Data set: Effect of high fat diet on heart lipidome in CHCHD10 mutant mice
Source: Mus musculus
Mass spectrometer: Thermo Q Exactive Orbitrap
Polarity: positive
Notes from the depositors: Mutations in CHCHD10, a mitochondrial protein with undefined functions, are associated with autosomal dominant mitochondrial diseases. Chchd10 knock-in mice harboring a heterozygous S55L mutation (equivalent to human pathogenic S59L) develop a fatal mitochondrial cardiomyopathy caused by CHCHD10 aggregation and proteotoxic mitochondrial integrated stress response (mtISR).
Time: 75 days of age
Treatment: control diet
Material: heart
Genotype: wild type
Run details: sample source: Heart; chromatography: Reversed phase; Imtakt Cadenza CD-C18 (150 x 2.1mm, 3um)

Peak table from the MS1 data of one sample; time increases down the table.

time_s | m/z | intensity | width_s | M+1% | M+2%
1314 | 660.629 | 5.1e5 | 10 | 53 | -
1314 | 662.604 | 3.8e5 | 11 | 53 | -
1314 | 389.304 | 3.5e5 | 12 | - | -
1314 | 924.783 | 2.9e5 | 19 | - | -
1314 | 678.601 | 2.6e5 | 6 | - | -
1316 | 633.506 | 4.1e6 | 10 | 50 | 10
1316 | 640.624 | 1.7e6 | 12 | 51 | 14
1316 | 649.481 | 1.5e6 | 8 | 46 | 15
1316 | 523.472 | 1.3e6 | 7 | 35 | -
1316 | 756.670 | 1.1e6 | 10 | 60 | -
1316 | 909.713 | 9.8e5 | 33 | 63 | -
1316 | 673.572 | 7.1e5 | 11 | 54 | -
1316 | 935.729 | 5.3e5 | 30 | - | -
1316 | 684.614 | 4.9e5 | 7 | 57 | -
1316 | 724.608 | 4.2e5 | 14 | 67 | -
1316 | 709.716 | 3.8e5 | 8 | 62 | -
1317 | 696.612 | 3.4e6 | 9 | 47 | 20
1317 | 549.488 | 3.1e6 | 8 | 46 | -
1317 | 710.628 | 2.2e6 | 8 | 40 | -
1317 | 409.331 | 2.1e6 | 11 | 33 | -
1317 | 858.691 | 1.5e6 | 11 | 68 | 21
1317 | 670.597 | 9.8e5 | 8 | 46 | 79
1317 | 744.500 | 8.8e5 | 8 | 50 | -
1317 | 712.642 | 7.7e5 | 10 | 34 | -
1317 | 738.624 | 4.2e5 | 13 | - | -
1317 | 721.716 | 4.1e5 | 7 | - | -
1317 | 648.591 | 3.2e5 | 7 | - | -
1317 | 718.484 | 2.7e5 | 6 | - | -
1318 | 675.495 | 6.0e6 | 9 | 47 | 15
1318 | 818.718 | 4.2e6 | 11 | 31 | -
1318 | 381.299 | 4.2e6 | 9 | 26 | -
1318 | 902.743 | 3.0e6 | 17 | 72 | -
1318 | 724.644 | 2.9e6 | 8 | 53 | -
1318 | 355.284 | 2.9e6 | 9 | 27 | -
1318 | 794.684 | 2.3e6 | 9 | 49 | 15
1318 | 907.699 | 1.1e6 | 15 | 82 | -
1318 | 655.512 | 5.6e5 | 9 | - | -
1318 | 695.593 | 4.2e5 | 9 | - | -
1318 | 655.615 | 3.9e5 | 6 | - | -
1318 | 655.523 | 3.9e5 | 7 | - | -
1318 | 678.650 | 2.8e5 | 6 | - | -
1319 | 834.678 | 6.2e6 | 9 | 58 | 18
1319 | 738.659 | 2.7e6 | 9 | 52 | 17
1319 | 656.595 | 2.2e6 | 12 | 63 | 13
1319 | 851.695 | 1.2e6 | 9 | - | -
1319 | 933.716 | 7.2e5 | 13 | 68 | -
1319 | 950.799 | 5.4e5 | 21 | 54 | -
1319 | 850.652 | 5.0e5 | 6 | - | -
1319 | 638.657 | 4.4e5 | 12 | - | -
1319 | 955.756 | 3.6e5 | 14 | - | -
1319 | 1121.997 | 2.5e5 | 37 | - | -
1320 | 830.699 | 4.7e6 | 13 | 70 | 26
1320 | 666.686 | 2.3e6 | 9 | 45 | -
1320 | 928.759 | 2.0e6 | 17 | 71 | -
1320 | 782.685 | 1.5e6 | 15 | 55 | 18
1320 | 651.651 | 9.5e5 | 8 | - | -
1320 | 652.673 | 9.3e5 | 7 | 52 | -
1320 | 637.637 | 6.0e5 | 7 | - | -
1320 | 310.310 | 4.9e5 | 8 | - | -
1320 | 872.741 | 3.7e5 | 12 | - | -
1320 | 650.644 | 3.4e5 | 8 | - | -
1320 | 686.609 | 2.7e5 | 7 | - | -
1321 | 856.713 | 1.5e6 | 11 | 52 | -
1321 | 665.460 | 3.4e5 | 48 | - | -
1321 | 853.693 | 3.2e5 | 7 | - | -
1323 | 764.675 | 4.1e6 | 9 | 57 | 17
1323 | 722.629 | 3.9e6 | 9 | 45 | -
1323 | 383.315 | 2.6e6 | 15 | 35 | -
1323 | 770.515 | 7.6e5 | 9 | 46 | -
1323 | 553.390 | 3.6e5 | 32 | - | -
1323 | 736.609 | 2.5e5 | 9 | - | -
1324 | 804.683 | 4.8e6 | 9 | 51 | 35
1324 | 750.659 | 4.2e6 | 9 | 44 | 12
1324 | 407.315 | 3.5e6 | 8 | 29 | -
1324 | 575.503 | 3.3e6 | 9 | 46 | -
1324 | 727.526 | 2.7e6 | 8 | 48 | 18
1324 | 906.258 | 2.7e6 | 8 | 83 | 75
1324 | 736.644 | 2.0e6 | 11 | 53 | -
1324 | 790.691 | 2.0e6 | 8 | 55 | -
1324 | 776.676 | 1.4e6 | 8 | 48 | -
1324 | 1033.743 | 1.2e6 | 9 | 65 | 31
1324 | 748.646 | 1.2e6 | 9 | 44 | -
1324 | 601.519 | 1.0e6 | 9 | 46 | -
1324 | 762.659 | 7.5e5 | 7 | 57 | -
1324 | 721.608 | 7.1e5 | 9 | - | -
1324 | 689.569 | 5.0e5 | 6 | - | -
1324 | 663.553 | 4.3e5 | 8 | - | -
1324 | 787.605 | 4.0e5 | 7 | - | -
1324 | 818.658 | 3.7e5 | 12 | - | -
1324 | 438.379 | 3.5e5 | 38 | - | -
1324 | 660.952 | 3.4e5 | 26 | - | -
1324 | 796.529 | 3.0e5 | 7 | - | -
1325 | 1028.788 | 2.9e6 | 8 | 64 | 34
1325 | 880.713 | 4.8e5 | 9 | 51 | -
1325 | 884.706 | 3.6e5 | 25 | - | -
1325 | 1055.725 | 2.9e5 | 6 | - | -
1325 | 993.751 | 2.9e5 | 6 | - | -
1325 | 747.622 | 2.7e5 | 5 | - | -
1325 | 664.946 | 2.6e5 | 8 | - | -
1326 | 671.558 | 5.1e6 | 8 | 43 | -
1326 | 649.575 | 1.1e6 | 8 | 36 | -
1326 | 1056.801 | 4.7e5 | 11 | - | -
1326 | 868.710 | 2.6e5 | 20 | - | -
1327 | 732.613 | 5.4e6 | 12 | 57 | 17
1327 | 661.516 | 4.5e6 | 7 | 41 | 12
1327 | 313.273 | 4.2e6 | 8 | 21 | -
1327 | 631.566 | 3.6e6 | 9 | 48 | 12
1327 | 911.730 | 3.6e6 | 8 | 46 | 15
1327 | 367.320 | 2.2e6 | 8 | 28 | -
1327 | 753.427 | 2.0e6 | 8 | 39 | -
1327 | 937.745 | 1.6e6 | 12 | 73 | 26
1327 | 635.501 | 1.5e6 | 7 | 36 | -
1327 | 885.712 | 8.1e5 | 12 | 61 | -
1327 | 730.518 | 7.8e5 | 7 | 40 | -
1327 | 597.545 | 7.6e5 | 7 | 52 | -
1327 | 774.356 | 5.4e5 | 7 | - | -
1327 | 737.569 | 5.1e5 | 11 | - | -
1327 | 927.702 | 4.9e5 | 8 | 58 | -
1327 | 1054.803 | 4.7e5 | 14 | - | -
1327 | 731.602 | 4.2e5 | 6 | - | -
1327 | 829.651 | 3.8e5 | 11 | - | -
1327 | 661.951 | 3.7e5 | 27 | - | -
1327 | 845.723 | 3.4e5 | 9 | - | -
1327 | 663.948 | 3.1e5 | 44 | - | -
1327 | 290.269 | 3.1e5 | 24 | - | -
1327 | 842.694 | 3.0e5 | 7 | - | -
1329 | 907.777 | 4.1e6 | 26 | - | -
1329 | 623.561 | 4.0e6 | 8 | 44 | 12
1329 | 897.753 | 6.1e5 | 20 | - | -
1329 | 683.636 | 3.6e5 | 7 | - | -
1329 | 713.531 | 3.3e5 | 5 | - | -
1330 | 686.584 | 1.8e6 | 8 | 52 | 23
1330 | 706.680 | 1.0e6 | 13 | 54 | -
1330 | 563.539 | 8.7e5 | 11 | 40 | -
1330 | 812.652 | 4.4e5 | 18 | - | -
1330 | 674.607 | 2.7e5 | 6 | - | -
1331 | 749.748 | 2.9e6 | 12 | 67 | 21
1331 | 735.733 | 2.3e6 | 13 | 49 | 15
1331 | 651.638 | 1.5e6 | 11 | - | -
1331 | 816.645 | 5.4e5 | 12 | 54 | -
1331 | 894.691 | 4.7e5 | 13 | 80 | -
1331 | 1055.808 | 3.5e5 | 13 | - | -
1331 | 697.573 | 3.1e5 | 8 | - | -
1331 | 482.405 | 2.6e5 | 64 | - | -
1331 | 638.607 | 2.5e5 | 8 | - | -
1332 | 754.654 | 2.4e6 | 16 | 60 | -
1332 | 692.619 | 2.4e6 | 11 | 48 | 12
1332 | 692.665 | 1.4e6 | 13 | 54 | -
1332 | 756.611 | 9.2e5 | 11 | 57 | -
1332 | 684.650 | 3.9e5 | 15 | 55 | -
1332 | 868.674 | 2.5e5 | 5 | - | -
1333 | 922.724 | 1.7e6 | 11 | 67 | 21
1333 | 660.569 | 1.1e6 | 8 | 59 | -
1333 | 680.664 | 1.0e6 | 8 | 36 | -
1333 | 786.638 | 9.0e5 | 18 | 47 | -
1333 | 612.607 | 8.3e5 | 12 | 58 | -
1333 | 369.351 | 7.3e5 | 14 | 32 | -
1333 | 721.717 | 6.8e5 | 13 | 42 | -
1333 | 674.644 | 5.4e5 | 7 | - | -
1333 | 760.620 | 4.6e5 | 9 | - | -
1333 | 814.714 | 4.4e5 | 6 | - | -
1333 | 676.999 | 2.9e5 | 47 | - | -
1334 | 723.733 | 3.6e6 | 8 | 49 | 15
1334 | 780.670 | 3.0e6 | 12 | 57 | -
1334 | 709.717 | 2.9e6 | 8 | 52 | 15
1334 | 666.649 | 1.7e6 | 9 | 48 | -
1334 | 654.638 | 1.4e6 | 12 | 44 | -
1334 | 580.602 | 1.4e6 | 9 | 40 | -
1334 | 586.591 | 1.2e6 | 8 | 45 | -
1334 | 809.704 | 1.0e6 | 26 | - | -
1334 | 695.701 | 6.3e5 | 7 | - | -
1334 | 264.268 | 5.4e5 | 9 | - | -
1334 | 696.703 | 5.2e5 | 6 | - | -
1334 | 850.711 | 5.0e5 | 18 | 57 | -
1334 | 1104.820 | 3.3e5 | 11 | - | -
1334 | 825.697 | 2.7e5 | 14 | - | -
1336 | 831.733 | 6.5e5 | 8 | - | -
1336 | 826.710 | 6.3e5 | 9 | - | -
1336 | 986.756 | 4.4e5 | 9 | - | -
1336 | 958.805 | 4.1e5 | 19 | 81 | -
1336 | 787.604 | 3.9e5 | 8 | - | -
1336 | 887.753 | 3.8e5 | 12 | - | -
1336 | 880.677 | 2.9e5 | 5 | - | -
1337 | 668.582 | 5.7e6 | 13 | 45 | -
1337 | 642.566 | 1.2e6 | 16 | 43 | -
1337 | 814.685 | 5.4e5 | 7 | - | -
1337 | 606.691 | 4.4e5 | 8 | - | -
1337 | 788.648 | 3.4e5 | 6 | - | -
1337 | 789.656 | 2.8e5 | 5 | - | -
1337 | 589.555 | 2.6e5 | 8 | - | -
1337 | 736.061 | 2.5e5 | 11 | - | -
1338 | 824.654 | 5.7e6 | 9 | 59 | 19
1338 | 771.737 | 6.7e5 | 8 | - | -
1338 | 1006.786 | 5.6e5 | 14 | 82 | -
1338 | 884.736 | 4.4e5 | 19 | - | -
1338 | 867.706 | 4.0e5 | 25 | - | -
1338 | 699.553 | 3.2e5 | 7 | - | -
1338 | 696.631 | 2.7e5 | 7 | - | -
1339 | 932.789 | 5.0e6 | 26 | 61 | -
1339 | 720.613 | 2.3e6 | 9 | 54 | 16
1339 | 898.723 | 1.8e6 | 12 | 65 | 18
1339 | 880.756 | 1.7e6 | 40 | - | -
1339 | 827.711 | 9.7e5 | 16 | - | -
1339 | 716.618 | 3.4e5 | 9 | - | -
1339 | 757.720 | 3.1e5 | 7 | - | -
1339 | 1012.770 | 3.1e5 | 7 | 78 | -
1340 | 749.548 | 1.3e6 | 6 | - | -
1340 | 495.404 | 9.8e5 | 9 | 30 | -
1340 | 909.714 | 5.9e5 | 7 | - | -
1340 | 765.523 | 5.9e5 | 7 | - | -
1340 | 751.561 | 4.9e5 | 46 | 48 | -
1340 | 571.472 | 4.4e5 | 14 | - | -
1340 | 893.721 | 3.9e5 | 19 | 83 | -
1340 | 954.772 | 3.3e5 | 13 | - | -
1340 | 664.944 | 3.1e5 | 11 | - | -
1340 | 935.729 | 3.1e5 | 6 | - | -
1340 | 991.872 | 2.8e5 | 16 | - | -
1340 | 695.010 | 2.7e5 | 19 | - | -
1341 | 820.702 | 1.6e6 | 19 | 69 | -
1341 | 980.277 | 1.2e6 | 8 | 86 | 66
1341 | 771.603 | 1.1e6 | 7 | 52 | -
1341 | 493.388 | 7.8e5 | 12 | 34 | -
1341 | 728.635 | 6.8e5 | 7 | 47 | -
1341 | 645.488 | 6.8e5 | 22 | 61 | -
1341 | 467.373 | 6.6e5 | 11 | - | -
1341 | 800.653 | 5.4e5 | 12 | - | -
1341 | 610.612 | 5.0e5 | 9 | - | -
1341 | 577.426 | 4.3e5 | 9 | - | -
1341 | 467.316 | 3.9e5 | 6 | - | -
1341 | 535.379 | 3.5e5 | 5 | - | -
1341 | 509.363 | 3.1e5 | 5 | - | -
1341 | 441.299 | 2.7e5 | 5 | - | -
1341 | 523.379 | 2.6e5 | 5 | - | -
1343 | 878.743 | 2.8e6 | 13 | 87 | -
1343 | 626.590 | 2.1e6 | 7 | 41 | 17
1343 | 792.553 | 1.3e6 | 11 | 44 | -
1343 | 671.503 | 1.3e6 | 11 | 41 | -
1343 | 718.634 | 1.2e6 | 12 | 44 | -
1343 | 974.838 | 8.9e5 | 11 | 82 | -
1343 | 676.659 | 7.4e5 | 8 | 45 | -
1343 | 1014.786 | 6.5e5 | 8 | 72 | -
1343 | 910.752 | 4.9e5 | 13 | - | -
1343 | 852.763 | 4.5e5 | 7 | - | -
1343 | 850.748 | 3.5e5 | 14 | 75 | -
1343 | 605.478 | 3.2e5 | 7 | - | -
1343 | 948.821 | 3.2e5 | 11 | - | -
1343 | 790.537 | 2.5e5 | 13 | - | -
1344 | 597.488 | 6.3e6 | 11 | 45 | -
1344 | 830.663 | 4.3e6 | 8 | 46 | 18
1344 | 812.696 | 2.6e6 | 8 | - | -
1344 | 621.487 | 2.4e6 | 9 | 52 | -
1344 | 758.628 | 1.9e6 | 8 | - | -
1344 | 988.852 | 1.4e6 | 11 | 69 | -
1344 | 1014.868 | 9.4e5 | 7 | 70 | -
1344 | 680.616 | 9.0e5 | 8 | 46 | -
1344 | 1000.854 | 7.3e5 | 6 | - | -
1344 | 828.719 | 5.8e5 | 15 | - | -
1344 | 878.780 | 5.4e5 | 9 | 65 | -
1344 | 758.570 | 5.2e5 | 28 | 55 | -
1344 | 838.712 | 5.1e5 | 8 | - | -
1344 | 808.581 | 4.9e5 | 33 | 59 | -
1344 | 962.834 | 4.6e5 | 12 | 92 | -
1344 | 385.273 | 4.6e5 | 9 | - | -
1344 | 839.713 | 4.5e5 | 6 | - | -
1344 | 764.521 | 4.4e5 | 11 | - | -
1344 | 674.607 | 4.0e5 | 6 | - | -
1344 | 957.789 | 3.5e5 | 11 | - | -
1344 | 920.826 | 3.4e5 | 8 | - | -
1344 | 646.613 | 3.3e5 | 8 | - | -
1344 | 282.279 | 3.2e5 | 26 | - | -
1344 | 838.669 | 3.1e5 | 7 | - | -
1344 | 921.754 | 2.9e5 | 20 | - | -
1345 | 1030.796 | 2.1e6 | 11 | 66 | 40
1345 | 853.727 | 1.7e6 | 16 | 58 | -
1345 | 1004.789 | 1.4e6 | 7 | 57 | -
1345 | 654.602 | 1.3e6 | 9 | 59 | -
1345 | 813.686 | 1.2e6 | 28 | - | -
1345 | 886.723 | 1.1e6 | 6 | 90 | -
1345 | 960.819 | 9.8e5 | 29 | - | -
1345 | 761.588 | 8.0e5 | 27 | - | -
1345 | 913.750 | 6.0e5 | 11 | - | -
1345 | 631.493 | 5.2e5 | 12 | - | -
1345 | 952.814 | 3.6e5 | 11 | - | -
1345 | 619.566 | 3.2e5 | 7 | - | -
1345 | 731.603 | 2.8e5 | 7 | - | -
1345 | 545.457 | 2.8e5 | 15 | - | -
1346 | 662.644 | 2.4e6 | 9 | 50 | 16
1346 | 835.602 | 1.5e6 | 21 | 63 | 20
1346 | 784.700 | 1.0e6 | 12 | - | -
1346 | 645.636 | 1.0e6 | 7 | - | -
1346 | 819.626 | 7.6e5 | 7 | - | -
1346 | 881.472 | 7.3e5 | 8 | 65 | -
1346 | 666.637 | 7.3e5 | 5 | - | -
1346 | 861.710 | 6.9e5 | 7 | - | -
1346 | 898.498 | 4.4e5 | 7 | - | -
1346 | 526.431 | 3.2e5 | 24 | - | -
1346 | 412.350 | 3.2e5 | 5 | - | -
1347 | 624.628 | 5.1e6 | 8 | 45 | -
1347 | 668.654 | 4.7e6 | 8 | 50 | 11
1347 | 797.642 | 3.0e6 | 8 | - | -
1347 | 613.570 | 2.1e6 | 8 | - | -
1347 | 841.680 | 1.5e6 | 6 | - | -
1347 | 437.362 | 1.3e6 | 7 | - | -
1347 | 523.472 | 8.9e5 | 9 | - | -
1347 | 726.635 | 8.3e5 | 5 | - | -
1347 | 820.630 | 6.7e5 | 6 | - | -
1347 | 795.628 | 5.9e5 | 11 | - | -
1347 | 900.770 | 4.9e5 | 9 | - | -
1347 | 918.807 | 4.9e5 | 7 | - | -
1347 | 737.056 | 4.7e5 | 29 | - | -
1347 | 783.572 | 4.2e5 | 18 | - | -
1347 | 698.664 | 3.7e5 | 5 | - | -
1347 | 944.826 | 3.6e5 | 6 | - | -
1349 | 737.748 | 1.2e6 | 8 | - | -
1349 | 1056.819 | 1.1e6 | 8 | 61 | 93
1349 | 680.664 | 9.0e5 | 7 | - | -
1349 | 600.605 | 6.7e5 | 9 | - | -
1349 | 840.724 | 5.7e5 | 8 | - | -
1349 | 956.789 | 5.2e5 | 18 | - | -
1349 | 916.708 | 5.1e5 | 12 | 58 | -
1350 | 695.502 | 2.1e6 | 23 | 60 | -
1350 | 874.756 | 5.0e5 | 6 | - | -
1351 | 764.676 | 2.6e6 | 12 | 58 | -
1351 | 644.634 | 2.2e6 | 11 | - | -
1351 | 674.522 | 1.2e6 | 9 | - | -
1351 | 661.538 | 1.2e6 | 6 | - | -
1351 | 713.646 | 1.0e6 | 9 | - | -
1351 | 818.720 | 8.9e5 | 14 | - | -
1351 | 796.633 | 8.2e5 | 11 | - | -
1351 | 712.647 | 7.5e5 | 12 | - | -
1352 | 724.646 | 6.5e6 | 8 | 51 | -
1352 | 792.706 | 6.4e6 | 10 | 57 | 14
1352 | 687.552 | 5.3e6 | 6 | 43 | -
1352 | 740.674 | 3.9e6 | 7 | 44 | -
1352 | 726.659 | 3.6e6 | 9 | 54 | -
1352 | 647.459 | 3.2e6 | 7 | 47 | -
1352 | 703.526 | 3.0e6 | 6 | 42 | -
1352 | 750.661 | 2.9e6 | 8 | 54 | -
1352 | 608.669 | 2.7e6 | 9 | 35 | -
1352 | 713.568 | 2.2e6 | 7 | - | -
1352 | 698.628 | 2.0e6 | 8 | - | -
1352 | 909.791 | 1.7e6 | 31 | - | -
1352 | 700.623 | 1.4e6 | 5 | - | -
1352 | 729.541 | 1.3e6 | 8 | - | -
1352 | 521.456 | 8.3e5 | 5 | - | -
1352 | 355.284 | 8.3e5 | 8 | - | -
1352 | 961.823 | 7.7e5 | 19 | - | -
1353 | 934.804 | 4.2e6 | 26 | 68 | -
1353 | 547.472 | 4.1e6 | 9 | 36 | -
1353 | 832.714 | 2.1e6 | 10 | 53 | 98
1353 | 812.731 | 2.0e6 | 19 | - | -
1353 | 435.346 | 1.5e6 | 7 | - | -
1353 | 847.736 | 1.5e6 | 9 | 57 | -
1353 | 782.570 | 1.0e6 | 29 | - | -
1353 | 391.284 | 8.9e5 | 108 | - | -
1353 | 858.725 | 8.9e5 | 10 | 47 | -
1354 | 798.639 | 4.3e6 | 9 | 59 | -
1354 | 665.570 | 1.7e6 | 8 | 49 | -
1354 | 761.646 | 1.6e6 | 21 | - | -
1354 | 381.299 | 1.2e6 | 9 | - | -
1354 | 691.585 | 1.0e6 | 8 | - | -
1356 | 621.629 | 2.3e6 | 8 | - | -
1356 | 833.471 | 2.0e6 | 10 | 66 | -
1356 | 411.347 | 1.7e6 | 16 | - | -
1356 | 850.498 | 1.3e6 | 14 | - | -
1356 | 1169.738 | 1.1e6 | 9 | - | -
1356 | 821.721 | 1.1e6 | 16 | - | -
1356 | 807.572 | 6.9e5 | 60 | - | -
1356 | 1055.297 | 6.4e5 | 6 | - | -
1357 | 337.273 | 2.4e6 | 22 | - | -
1357 | 617.513 | 2.0e6 | 13 | - | -
1357 | 804.708 | 7.1e5 | 15 | - | -
1357 | 600.466 | 6.0e5 | 8 | - | -
1357 | 1007.785 | 5.7e5 | 6 | - | -
1357 | 1054.295 | 5.6e5 | 9 | - | -
1358 | 694.633 | 3.7e6 | 13 | 53 | -
1358 | 815.701 | 3.6e6 | 16 | 63 | 18
1358 | 810.716 | 2.5e6 | 16 | 59 | -
1358 | 900.739 | 1.9e6 | 8 | 63 | -
1358 | 665.460 | 4.5e5 | 14 | - | -
1358 | 722.749 | 4.5e5 | 6 | - | -
1358 | 367.320 | 4.0e5 | 3 | - | -
1359 | 874.723 | 5.9e6 | 10 | 56 | 18
1359 | 781.458 | 2.3e6 | 8 | 49 | -
1359 | 759.632 | 1.1e6 | 12 | - | -
1359 | 407.315 | 1.0e6 | 7 | - | -
1359 | 370.404 | 1.0e6 | 7 | - | -
1359 | 658.646 | 9.8e5 | 9 | - | -
1359 | 843.702 | 9.0e5 | 19 | - | -
1359 | 925.307 | 6.5e5 | 8 | - | -
1359 | 1034.814 | 6.2e5 | 5 | - | -
1359 | 340.292 | 3.9e5 | 21 | - | -
1359 | 526.430 | 3.0e5 | 21 | - | -
1360 | 607.565 | 6.6e6 | 8 | 36 | -
1360 | 886.749 | 3.6e6 | 14 | 58 | -
1360 | 341.304 | 2.4e6 | 9 | 23 | -
1360 | 860.734 | 2.1e6 | 24 | 64 | -
1360 | 633.581 | 1.8e6 | 8 | 37 | -
1360 | 634.541 | 1.4e6 | 20 | - | -
1360 | 784.641 | 1.1e6 | 8 | 59 | -
